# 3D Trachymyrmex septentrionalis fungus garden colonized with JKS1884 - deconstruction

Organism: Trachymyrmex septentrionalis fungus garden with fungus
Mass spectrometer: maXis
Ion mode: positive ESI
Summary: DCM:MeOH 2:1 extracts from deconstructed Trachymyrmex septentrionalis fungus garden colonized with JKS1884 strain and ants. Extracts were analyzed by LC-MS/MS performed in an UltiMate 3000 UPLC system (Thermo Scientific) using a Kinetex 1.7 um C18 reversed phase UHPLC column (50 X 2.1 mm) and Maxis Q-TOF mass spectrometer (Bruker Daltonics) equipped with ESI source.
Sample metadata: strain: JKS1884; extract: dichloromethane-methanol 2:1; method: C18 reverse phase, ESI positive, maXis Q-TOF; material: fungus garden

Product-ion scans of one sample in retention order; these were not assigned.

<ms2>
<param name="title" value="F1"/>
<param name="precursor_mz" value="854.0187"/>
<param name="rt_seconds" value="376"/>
<mz>440.2489 612.4130 653.3543 296.1952 381.2501 355.1975 613.4152 809.4564 441.2516 256.1262</mz>
<intensity>100 75 73 60 58 51 42 38 32 31</intensity>
</ms2>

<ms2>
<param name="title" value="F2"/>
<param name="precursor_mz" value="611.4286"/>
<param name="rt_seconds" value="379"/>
<mz>317.2090 211.1440 324.2263 318.2133 296.1976 183.1491 325.2311 201.1585 409.2775 381.2468</mz>
<intensity>100 26 20 20 10 10 5 5 5 5</intensity>
</ms2>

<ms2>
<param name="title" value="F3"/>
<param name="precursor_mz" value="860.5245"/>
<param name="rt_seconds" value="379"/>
<mz>440.2495 612.4079 667.3761 355.1962 381.2475 613.4114 256.1286 441.2525 509.3079 738.4154</mz>
<intensity>100 94 67 55 36 32 26 26 25 20</intensity>
</ms2>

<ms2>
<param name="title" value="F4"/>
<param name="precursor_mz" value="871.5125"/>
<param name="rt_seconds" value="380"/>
<mz>634.3885 440.2506 667.3746 355.1947 635.3904 296.1974 668.3856 256.1258 823.4693 612.4073</mz>
<intensity>100 78 64 42 31 27 23 20 16 13</intensity>
</ms2>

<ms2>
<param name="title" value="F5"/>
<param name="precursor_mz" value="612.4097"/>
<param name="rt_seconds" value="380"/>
<mz>317.2080 211.1445 318.2108 296.1970 324.2303 183.1492 319.2168 381.2542 325.2281 212.1503</mz>
<intensity>100 14 12 7 7 5 3 2 2 2</intensity>
</ms2>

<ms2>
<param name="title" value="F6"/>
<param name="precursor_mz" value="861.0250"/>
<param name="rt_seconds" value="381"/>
<mz>440.2497 626.4234 355.1961 653.3615 381.2497 627.4247 809.4483 296.1956 612.4082 256.1280</mz>
<intensity>100 77 54 43 42 33 31 27 24 23</intensity>
</ms2>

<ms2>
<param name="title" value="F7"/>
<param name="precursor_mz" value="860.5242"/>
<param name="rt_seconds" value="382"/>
<mz>626.4224 440.2495 355.1969 653.3611 381.2486 627.4260 809.4526 256.1294 296.1969 724.3976</mz>
<intensity>100 94 61 56 41 36 31 30 25 25</intensity>
</ms2>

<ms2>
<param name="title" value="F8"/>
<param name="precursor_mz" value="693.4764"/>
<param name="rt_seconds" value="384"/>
<mz>693.4765 377.2260 371.1797 121.1023 505.3220 691.4368 341.2108 257.1108 211.1468 339.1884</mz>
<intensity>100 2 1 1 1 1 1 1 1 1</intensity>
</ms2>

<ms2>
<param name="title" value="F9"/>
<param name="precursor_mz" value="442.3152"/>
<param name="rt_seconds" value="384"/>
<mz>186.0768 275.1101 158.0813 187.0799 184.0593 142.0503 142.0879 396.3115 202.0700 140.0701</mz>
<intensity>100 38 36 22 18 15 11 10 8 8</intensity>
</ms2>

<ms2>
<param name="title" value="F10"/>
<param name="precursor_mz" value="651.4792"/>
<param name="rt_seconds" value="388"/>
<mz>337.2337 177.1253 338.2352 195.1345 319.2234 195.0993 207.0993 166.0979 649.4564 178.1278</mz>
<intensity>100 62 17 14 12 9 8 7 6 5</intensity>
</ms2>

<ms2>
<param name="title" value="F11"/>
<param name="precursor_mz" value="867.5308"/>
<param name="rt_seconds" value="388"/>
<mz>626.4223 440.2501 355.1975 667.3788 381.2492 296.1963 627.4269 454.2654 256.1294 441.2505</mz>
<intensity>100 97 68 67 45 30 30 27 25 24</intensity>
</ms2>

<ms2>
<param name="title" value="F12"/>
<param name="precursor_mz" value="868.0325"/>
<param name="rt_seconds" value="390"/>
<mz>626.4238 454.2648 355.1959 667.3765 455.2673 627.4269 381.2474 296.1948 509.3105 256.1331</mz>
<intensity>100 88 54 51 29 28 27 27 22 21</intensity>
</ms2>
